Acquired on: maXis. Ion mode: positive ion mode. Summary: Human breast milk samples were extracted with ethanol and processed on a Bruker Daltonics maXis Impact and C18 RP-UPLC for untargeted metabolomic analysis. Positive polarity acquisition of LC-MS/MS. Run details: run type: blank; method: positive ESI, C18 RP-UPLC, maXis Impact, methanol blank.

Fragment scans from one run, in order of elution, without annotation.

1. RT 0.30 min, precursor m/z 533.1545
strong (>30%): 362.0957 353.0903 272.0637 191.0393
medium (5-30%): 200.0442 182.0325 263.0583 281.0696 279.0397 321.0495

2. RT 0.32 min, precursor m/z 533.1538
strong (>30%): 362.0944 272.0675 191.0382
medium (5-30%): 353.0894 321.0504 261.0234 182.0339 281.0730 279.0482 251.0593

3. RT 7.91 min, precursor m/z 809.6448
strong (>30%): 184.0724
medium (5-30%): 207.9970 625.5165 750.5751 626.5901 809.6362 146.9963 751.5789 603.5438 749.5117

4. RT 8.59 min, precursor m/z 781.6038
strong (>30%): 184.0728
medium (5-30%): 389.3076 146.9817 723.5022 577.5164 598.5430 781.6120 184.1183 599.5038 280.9878

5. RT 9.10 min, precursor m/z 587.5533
strong (>30%): 587.5499
medium (5-30%): 125.0590
weak (<5%): 464.3396 459.9129 353.8547 170.9977 173.1302 504.3513 140.8319

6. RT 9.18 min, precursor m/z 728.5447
strong (>30%): 184.0729 339.2885
medium (5-30%): 337.2776 340.2952 338.2811 621.4246 367.3160 389.2531 392.2842 83.0509

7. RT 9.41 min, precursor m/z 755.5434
strong (>30%): 184.0737
medium (5-30%): 447.2907 389.2528 505.3372 447.4031 737.5050 429.2864 291.2166 390.2487 507.3312

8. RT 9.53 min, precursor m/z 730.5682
strong (>30%): 184.0740
medium (5-30%): 339.2848 337.2696 367.3350 340.2949 728.9778 321.8031 316.7731 561.0104 232.9155

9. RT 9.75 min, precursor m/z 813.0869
strong (>30%): 184.0739
medium (5-30%): 175.1322 117.0893 99.0800 505.3365 447.2948 737.5147 389.2464 679.4584 215.1461

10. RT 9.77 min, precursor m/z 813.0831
strong (>30%): 184.0745
medium (5-30%): 389.2478 447.2957 679.4578 117.0913 563.3799 233.1783 622.4302 621.4169 185.0762

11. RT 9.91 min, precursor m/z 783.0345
strong (>30%): 184.0747
medium (5-30%): 157.1185 591.3730 707.4621 475.2904 533.3293 115.0758 399.2445
weak (<5%): 261.1740 117.0894

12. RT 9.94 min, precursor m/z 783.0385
strong (>30%): 184.0750
medium (5-30%): 185.0718 475.2906 591.3699 356.0786 649.4158 203.1269 457.2700 766.5154 357.0708

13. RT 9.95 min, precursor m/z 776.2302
strong (>30%): 355.0723 299.0597 223.0628
medium (5-30%): 356.0703 285.0144 225.0455 371.1018 357.0720 359.0323 360.0287
